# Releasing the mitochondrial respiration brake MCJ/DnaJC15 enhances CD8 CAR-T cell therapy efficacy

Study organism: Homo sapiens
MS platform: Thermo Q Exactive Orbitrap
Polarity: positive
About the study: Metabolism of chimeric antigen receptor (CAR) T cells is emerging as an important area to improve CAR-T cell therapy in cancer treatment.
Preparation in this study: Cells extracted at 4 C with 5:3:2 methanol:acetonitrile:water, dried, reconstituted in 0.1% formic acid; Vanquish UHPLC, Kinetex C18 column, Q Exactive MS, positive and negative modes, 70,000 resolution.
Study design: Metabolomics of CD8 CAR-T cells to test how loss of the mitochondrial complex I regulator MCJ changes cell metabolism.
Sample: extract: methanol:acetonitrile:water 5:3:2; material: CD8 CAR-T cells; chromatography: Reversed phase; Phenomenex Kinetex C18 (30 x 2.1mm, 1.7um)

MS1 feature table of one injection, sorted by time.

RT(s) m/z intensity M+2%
54 227.955 7.5e3 -
54 140.904 7.5e3 -
54 144.975 1.6e5 -
54 148.935 7.6e3 -
54 838.628 6.1e3 -
55 419.062 1.9e4 -
55 841.652 1.4e4 -
55 420.884 1.2e4 -
55 774.598 1.2e4 -
55 812.608 1.1e4 -
55 474.940 1.0e4 -
55 783.571 1.0e4 -
55 868.557 9.1e3 -
55 354.337 2.7e4 -
55 254.823 2.2e4 -
55 524.371 2.1e4 -
55 194.071 2.0e4 -
55 173.107 1.9e4 -
55 221.095 1.7e4 -
55 356.316 1.6e4 -
55 808.583 1.3e4 -
55 610.184 1.3e4 -
56 734.569 1.4e4 -
56 314.779 1.3e4 -
56 374.244 1.2e4 -
56 894.628 1.0e4 -
56 274.873 2.3e5 -
56 151.061 2.1e5 -
56 156.042 2.0e5 -
56 233.078 1.9e5 -
56 184.907 1.7e5 -
56 112.896 1.7e5 -
56 292.202 1.7e5 -
56 86.096 1.5e5 -
56 758.222 1.5e5 53
56 190.912 1.4e5 -
56 315.017 1.4e5 -
56 173.071 1.4e5 -
56 168.933 1.4e5 -
56 233.915 1.4e5 -
56 342.337 1.3e5 -
56 477.204 1.3e5 -
56 262.091 1.3e5 -
56 121.966 1.3e5 -
56 273.167 1.2e5 -
56 146.974 1.2e5 -
56 113.107 1.2e5 -
56 267.101 1.2e5 -
56 482.312 1.1e5 -
56 369.351 1.1e5 -
56 102.091 1.0e5 -
56 141.139 1.0e5 -
56 121.076 9.9e4 -
56 449.348 9.8e4 -
56 153.139 9.5e4 -
56 137.046 9.5e4 -
56 453.167 9.1e4 -
56 223.048 9.1e4 -
56 302.114 8.9e4 -
56 206.886 8.8e4 -
56 478.835 8.8e4 -
56 760.585 8.6e4 -
56 264.844 8.6e4 -
56 235.913 8.5e4 -
56 161.071 8.3e4 -
56 195.080 8.2e4 -
56 175.087 8.2e4 -
56 155.118 8.0e4 -
56 499.186 7.8e4 -
56 169.076 7.7e4 -
56 328.321 7.6e4 -
56 494.808 7.3e4 -
56 321.131 7.3e4 -
56 157.133 7.2e4 -
56 763.605 7.2e4 -
56 248.870 7.1e4 -
56 811.668 7.1e4 -
56 152.959 7.1e4 -
56 261.131 7.1e4 -
56 186.923 6.7e4 -
56 394.874 6.7e4 -
56 426.821 6.7e4 -
56 114.066 6.6e4 -
56 215.125 6.6e4 -
56 826.571 6.6e4 -
56 252.895 6.5e4 -
56 147.091 6.5e4 -
56 851.640 6.4e4 -
56 290.847 6.2e4 -
56 97.076 6.2e4 -
56 147.055 6.1e4 -
56 314.184 6.1e4 -
56 304.300 6.0e4 -
56 170.071 6.0e4 -
56 170.949 5.9e4 -
56 223.075 5.9e4 -
56 94.065 5.9e4 -
56 453.209 5.9e4 -
56 470.312 5.9e4 -
56 263.083 5.9e4 -
56 462.861 5.8e4 -
56 148.087 5.7e4 -
56 410.847 5.7e4 -
56 161.107 5.6e4 -
56 814.633 5.6e4 -
56 365.157 5.5e4 -
56 260.897 5.5e4 -
56 123.092 5.4e4 -
56 131.962 5.4e4 -
56 479.359 5.4e4 -
56 184.181 5.3e4 -
56 179.118 5.2e4 -
56 630.618 5.2e4 -
56 123.964 5.1e4 -
56 508.179 5.1e4 -
56 139.123 4.9e4 -
56 326.886 4.8e4 -
56 786.600 4.8e4 -
56 183.092 4.8e4 -
56 193.986 4.8e4 -
56 412.200 4.8e4 -
56 160.996 4.7e4 -
56 236.921 4.6e4 -
56 151.123 4.6e4 -
56 446.887 4.5e4 -
56 133.076 4.5e4 -
56 153.102 4.5e4 -
56 137.107 4.5e4 -
56 146.972 4.5e4 -
56 356.352 4.5e4 -
56 378.900 4.4e4 -
56 165.077 4.4e4 -
56 409.183 4.4e4 -
56 497.235 4.3e4 -
56 291.116 4.3e4 -
56 150.128 4.3e4 -
56 370.368 4.3e4 -
56 146.970 4.2e4 -
56 310.913 4.2e4 -
56 585.289 4.1e4 -
56 840.648 4.1e4 -
56 266.842 4.1e4 -
56 284.331 4.1e4 -
56 125.071 4.1e4 -
56 816.646 4.0e4 -
56 139.087 4.0e4 -
56 119.060 4.0e4 -
56 149.107 4.0e4 -
56 162.103 3.9e4 -
56 375.214 3.9e4 -
56 157.076 3.9e4 -
56 541.261 3.9e4 -
56 339.290 3.9e4 -
56 530.849 3.8e4 -
56 305.157 3.8e4 -
56 171.092 3.8e4 -
56 130.065 3.8e4 -
56 787.668 3.7e4 -
56 197.032 3.7e4 -
56 332.331 3.7e4 -
56 268.868 3.7e4 -
56 114.893 3.7e4 -
56 261.030 3.7e4 -
56 732.554 3.6e4 -
56 99.092 3.6e4 -
56 289.083 3.6e4 -
56 331.209 3.5e4 -
56 116.107 3.5e4 -
56 546.822 3.5e4 -
56 758.569 3.4e4 -
56 141.102 3.4e4 -
56 143.118 3.4e4 -
56 160.006 3.3e4 -
56 135.092 3.3e4 -
56 629.314 3.3e4 -
56 342.861 3.3e4 -
56 368.352 3.3e4 -
56 197.071 3.2e4 -
56 136.112 3.2e4 -
56 510.783 3.2e4 -
56 207.074 3.2e4 -
56 111.020 3.1e4 -
56 115.123 3.1e4 -
56 789.467 3.1e4 -
56 245.056 3.1e4 -
56 158.071 3.1e4 -
56 476.306 3.0e4 -
56 209.095 3.0e4 -
56 163.087 3.0e4 -
56 316.087 3.0e4 -
56 577.519 3.0e4 -
56 285.065 2.9e4 -
56 191.082 2.9e4 -
56 779.150 2.9e4 -
56 659.502 2.9e4 -
56 773.493 2.9e4 -
56 184.087 2.9e4 -
56 192.138 2.9e4 -
56 262.040 2.9e4 -
56 283.012 2.9e4 -
